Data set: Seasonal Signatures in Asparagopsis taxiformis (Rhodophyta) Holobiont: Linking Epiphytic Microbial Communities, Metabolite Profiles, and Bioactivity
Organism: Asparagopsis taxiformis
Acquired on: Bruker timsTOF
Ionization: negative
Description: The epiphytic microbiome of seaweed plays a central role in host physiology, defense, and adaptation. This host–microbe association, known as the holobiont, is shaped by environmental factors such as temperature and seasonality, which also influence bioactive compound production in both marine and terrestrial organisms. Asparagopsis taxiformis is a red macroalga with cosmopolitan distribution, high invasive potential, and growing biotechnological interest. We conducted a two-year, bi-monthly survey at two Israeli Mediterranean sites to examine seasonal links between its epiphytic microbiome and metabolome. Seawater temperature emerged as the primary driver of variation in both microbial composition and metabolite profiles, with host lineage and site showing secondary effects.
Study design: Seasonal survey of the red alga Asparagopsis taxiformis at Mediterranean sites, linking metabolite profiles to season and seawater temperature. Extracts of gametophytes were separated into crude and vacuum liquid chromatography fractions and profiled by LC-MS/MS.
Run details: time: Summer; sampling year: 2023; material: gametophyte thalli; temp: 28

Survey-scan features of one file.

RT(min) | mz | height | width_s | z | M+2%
0.18 | 198.9543 | 1.2e3 | 12 | - | -
0.26 | 255.9020 | 1.2e3 | 10 | - | -
0.26 | 494.7998 | 1.1e3 | 7 | - | -
0.31 | 361.8664 | 1.2e3 | 5 | - | -
0.60 | 180.8424 | 1.5e3 | 9 | - | -
0.64 | 360.9779 | 2.4e3 | 11 | - | -
0.64 | 144.9996 | 2.3e3 | 9 | - | -
0.64 | 294.6898 | 2.1e3 | 8 | - | -
0.66 | 172.9946 | 1.5e3 | 7 | - | -
0.66 | 178.8445 | 1.5e3 | 8 | - | -
0.68 | 274.9952 | 2.2e3 | 21 | - | -
0.70 | 188.9060 | 1.3e3 | 9 | - | -
0.75 | 170.9437 | 2.2e3 | 20 | - | -
0.75 | 112.9858 | 2.0e3 | 140 | - | -
0.79 | 168.9470 | 2.4e3 | 19 | - | -
0.81 | 404.7809 | 2.2e3 | 14 | - | -
0.99 | 283.8814 | 1.5e3 | 9 | - | -
1.17 | 314.8822 | 1.3e3 | 13 | - | -
1.18 | 100.9734 | 1.2e3 | 11 | - | -
1.30 | 283.8826 | 1.5e3 | 12 | - | -
1.32 | 190.9193 | 1.5e3 | 6 | - | -
1.32 | 255.2334 | 1.4e3 | 34 | - | -
1.37 | 148.9622 | 2.0e3 | 70 | - | -
1.41 | 261.8923 | 1.4e3 | 9 | - | -
1.56 | 327.8641 | 1.3e3 | 7 | - | -
1.61 | 211.9179 | 1.4e3 | 20 | - | -
1.65 | 219.9067 | 1.4e3 | 13 | - | -
1.73 | 256.8914 | 2.5e3 | 102 | - | -
1.73 | 190.9190 | 1.4e3 | 26 | - | -
1.78 | 198.9543 | 1.2e3 | 10 | - | -
1.80 | 314.8801 | 1.2e3 | 7 | - | -
1.85 | 327.8645 | 1.7e3 | 41 | - | -
1.85 | 298.9011 | 1.6e3 | 8 | - | -
1.85 | 232.8971 | 1.2e3 | 13 | - | -
1.87 | 294.8787 | 1.2e3 | 8 | - | -
1.90 | 206.9507 | 1.3e3 | 7 | - | -
1.92 | 219.9072 | 1.3e3 | 11 | - | -
1.94 | 100.9732 | 1.8e3 | 88 | - | -
1.97 | 322.8633 | 2.3e3 | 201 | - | -
1.97 | 347.8594 | 1.3e3 | 14 | - | -
2.01 | 252.8931 | 1.9e3 | 55 | - | -
2.06 | 306.8975 | 1.2e3 | 13 | - | -
2.06 | 172.8431 | 1.1e3 | 8 | - | -
2.09 | 280.9050 | 1.9e3 | 111 | - | -
2.13 | 297.8864 | 1.3e3 | 16 | - | -
2.14 | 148.9620 | 1.7e3 | 15 | - | -
2.25 | 346.8777 | 1.5e3 | 57 | - | -
2.35 | 305.8749 | 1.4e3 | 24 | - | -
2.42 | 330.8721 | 1.3e3 | 7 | - | -
2.45 | 294.9041 | 1.5e3 | 8 | - | -
2.45 | 100.9859 | 1.2e3 | 8 | - | -
2.47 | 285.8793 | 1.5e3 | 83 | - | -
2.49 | 297.8863 | 1.2e3 | 9 | - | -
2.52 | 388.8349 | 2.5e3 | 174 | - | -
2.61 | 252.8934 | 1.3e3 | 14 | - | -
2.62 | 305.8754 | 1.7e3 | 33 | - | -
2.67 | 308.8839 | 1.3e3 | 7 | - | -
2.78 | 346.8777 | 1.4e3 | 15 | - | -
2.81 | 218.0064 | 1.3e3 | 8 | - | -
2.85 | 198.9541 | 1.8e3 | 76 | - | -
2.85 | 350.8702 | 1.4e3 | 14 | - | -
2.88 | 262.9078 | 1.6e3 | 64 | - | -
3.00 | 338.8614 | 1.6e3 | 16 | - | -
3.03 | 255.2335 | 1.7e3 | 45 | - | -
3.03 | 494.7989 | 1.4e3 | 19 | - | -
3.10 | 428.8273 | 1.5e3 | 107 | - | -
3.26 | 132.9821 | 1.2e3 | 6 | - | -
3.27 | 338.8617 | 1.6e3 | 8 | - | -
3.29 | 304.9198 | 1.2e3 | 10 | - | -
3.33 | 305.8755 | 1.8e3 | 34 | - | -
3.33 | 300.8959 | 1.4e3 | 8 | - | -
3.48 | 346.8482 | 1.2e3 | 10 | - | -
3.50 | 162.9606 | 1.4e3 | 5 | - | -
3.58 | 494.7992 | 1.5e3 | 75 | - | -
3.60 | 358.8585 | 1.6e3 | 28 | - | -
3.67 | 280.9035 | 1.6e3 | 32 | - | -
3.69 | 264.9263 | 1.9e3 | 183 | - | -
3.72 | 198.9543 | 1.5e3 | 58 | - | -
3.75 | 255.9018 | 1.6e3 | 44 | - | -
3.75 | 244.9065 | 1.1e3 | 7 | - | -
3.77 | 341.8703 | 1.8e3 | 71 | - | -
3.79 | 370.8910 | 1.1e3 | 20 | - | -
3.82 | 100.9733 | 1.5e3 | 67 | - | -
3.84 | 411.8407 | 1.1e3 | 6 | - | -
3.86 | 305.8755 | 1.1e3 | 12 | - | -
3.87 | 304.9183 | 1.2e3 | 11 | - | -
3.89 | 346.8778 | 1.3e3 | 41 | - | -
3.93 | 361.8671 | 1.8e3 | 84 | - | -
3.93 | 358.8592 | 1.4e3 | 16 | - | -
3.99 | 246.9304 | 2.2e3 | 235 | - | -
3.99 | 116.9508 | 2.1e3 | 303 | - | -
4.03 | 338.8618 | 1.4e3 | 19 | - | -
4.11 | 414.8491 | 1.4e3 | 11 | - | -
4.11 | 255.2337 | 1.4e3 | 35 | - | -
4.11 | 370.8905 | 1.2e3 | 9 | - | -
4.13 | 308.8845 | 2.4e3 | 128 | - | -
4.13 | 300.8960 | 1.6e3 | 57 | - | -
4.18 | 262.9081 | 2.2e3 | 124 | - | -
4.22 | 255.1144 | 2.1e3 | 27 | - | -
4.23 | 255.9017 | 1.4e3 | 10 | - | -
4.27 | 306.8980 | 2.3e3 | 256 | - | -
4.29 | 344.8787 | 1.8e3 | 30 | - | -
4.34 | 364.8745 | 1.9e3 | 82 | - | -
4.34 | 315.1360 | 1.5e3 | 14 | - | -
4.42 | 198.9542 | 1.4e3 | 7 | - | -
4.42 | 117.9289 | 1.2e3 | 6 | - | -
4.46 | 311.8930 | 1.8e3 | 21 | - | -
4.47 | 144.9651 | 1.3e3 | 5 | - | -
4.51 | 510.5877 | 2.1e3 | 10 | - | -
4.51 | 508.5898 | 1.8e3 | 10 | - | -
4.53 | 270.9431 | 1.4e3 | 12 | - | -
4.59 | 182.9891 | 1.3e3 | 7 | - | -
4.63 | 311.8929 | 1.6e3 | 40 | - | -
4.66 | 255.2336 | 1.3e3 | 11 | - | -
4.77 | 414.6844 | 1.9e3 | 10 | - | -
4.78 | 291.8966 | 2.1e3 | 108 | - | -
4.78 | 253.0935 | 1.2e3 | 9 | - | -
4.78 | 416.6817 | 1.2e3 | 5 | - | -
4.84 | 344.8786 | 2.0e3 | 50 | - | -
4.87 | 365.1980 | 1.5e3 | 9 | - | -
4.97 | 250.7539 | 2.3e3 | 14 | - | -
4.97 | 117.9289 | 1.4e3 | 15 | - | -
4.99 | 252.7523 | 1.9e3 | 14 | - | -
5.02 | 165.1287 | 1.3e3 | 5 | - | -
5.02 | 166.9575 | 1.3e3 | 33 | - | -
5.04 | 182.9888 | 1.5e3 | 38 | - | -
5.13 | 299.0452 | 1.9e3 | 27 | - | -
5.16 | 364.8747 | 1.5e3 | 12 | - | -
5.18 | 253.0935 | 1.4e3 | 10 | - | -
5.23 | 144.9651 | 1.6e3 | 29 | - | -
5.25 | 349.2024 | 2.3e3 | 21 | - | -
5.32 | 301.0527 | 1.7e3 | 24 | - | -
5.32 | 241.0755 | 1.7e3 | 39 | - | -
5.40 | 117.9290 | 2.0e3 | 23 | - | -
5.41 | 498.1266 | 1.4e3 | 6 | - | -
5.41 | 546.1132 | 1.4e3 | 5 | - | -
5.43 | 500.1246 | 1.5e3 | 6 | - | -
5.47 | 377.1599 | 2.2e3 | 5 | - | -
5.47 | 351.2182 | 1.8e3 | 12 | - | -
5.57 | 536.5851 | 2.2e3 | 23 | - | -
5.57 | 333.2078 | 1.6e3 | 12 | - | -
5.59 | 544.5772 | 2.2e3 | 20 | - | -
5.59 | 450.6429 | 1.2e3 | 4 | - | -
5.64 | 291.8966 | 2.5e3 | 64 | - | -
5.73 | 144.9651 | 1.5e3 | 54 | - | -
5.73 | 417.8580 | 1.4e3 | 29 | - | -
5.84 | 364.8751 | 2.2e3 | 63 | - | -
5.85 | 253.0937 | 1.8e3 | 15 | - | -
5.85 | 172.8434 | 1.3e3 | 13 | - | -
5.87 | 182.8255 | 1.1e3 | 7 | - | -
5.92 | 262.9080 | 1.6e3 | 60 | - | -
5.94 | 248.0815 | 1.7e3 | 7 | - | -
5.94 | 397.8608 | 1.6e3 | 55 | - | -
5.96 | 456.8355 | 2.0e3 | 63 | - | -
5.96 | 497.1683 | 1.7e3 | 6 | - | -
6.04 | 270.9431 | 2.2e3 | 136 | - | -
6.06 | 245.1555 | 1.7e3 | 8 | - | -
6.08 | 344.8787 | 2.3e3 | 61 | - | -
6.08 | 308.1880 | 1.9e3 | 7 | - | -
6.11 | 311.8929 | 1.9e3 | 57 | - | -
6.11 | 253.0939 | 1.1e3 | 6 | - | -
6.18 | 277.1814 | 2.1e3 | 8 | - | -
6.18 | 347.8873 | 1.9e3 | 50 | - | -
6.20 | 252.7520 | 2.3e3 | 6 | - | -
6.22 | 269.2130 | 2.2e3 | 11 | - | -
6.24 | 165.1288 | 1.4e3 | 6 | - | -
6.26 | 352.8646 | 1.9e3 | 62 | - | -
6.26 | 313.1579 | 1.8e3 | 11 | - | -
6.28 | 220.1475 | 2.3e3 | 5 | - | -
6.28 | 374.1164 | 1.9e3 | 5 | - | -
6.32 | 310.9359 | 1.5e3 | 84 | - | -
6.34 | 204.9711 | 1.9e3 | 135 | - | -
6.34 | 376.9075 | 1.7e3 | 80 | - | -
6.34 | 241.2177 | 1.6e3 | 24 | - | -
6.35 | 367.8832 | 2.0e3 | 38 | - | -
6.35 | 246.9431 | 1.4e3 | 16 | - | -
6.39 | 612.7980 | 1.8e3 | 59 | - | -
6.40 | 546.8264 | 1.5e3 | 48 | - | -
6.42 | 117.9288 | 1.9e3 | 148 | - | -
6.42 | 417.8582 | 1.6e3 | 20 | - | -
6.42 | 416.8998 | 1.3e3 | 23 | - | -
6.49 | 166.9577 | 2.1e3 | 133 | - | -
6.49 | 246.8991 | 1.4e3 | 26 | - | -
6.62 | 429.1560 | 1.5e3 | 6 | - | -
6.68 | 467.0900 | 1.4e3 | 7 | - | -
6.72 | 612.7979 | 1.3e3 | 11 | - | -
6.72 | 246.9426 | 1.0e3 | 11 | - | -
6.74 | 144.9650 | 1.6e3 | 52 | - | -
6.74 | 456.8355 | 1.2e3 | 16 | - | -
6.77 | 500.8163 | 1.1e3 | 13 | - | -
6.81 | 619.2901 | 2.5e3 | 6 | - | -
6.81 | 269.2127 | 2.0e3 | 21 | - | -
6.83 | 194.9061 | 1.7e3 | 19 | - | -
6.87 | 246.8988 | 1.3e3 | 12 | - | -
6.89 | 351.1616 | 2.2e3 | 9 | - | -
6.89 | 603.2646 | 1.7e3 | 5 | - | -
6.91 | 457.1257 | 2.0e3 | 7 | - | -
6.91 | 471.1422 | 1.4e3 | 7 | - | -
7.03 | 683.2318 | 2.1e3 | 7 | - | -
7.05 | 745.2052 | 2.4e3 | 10 | - | -
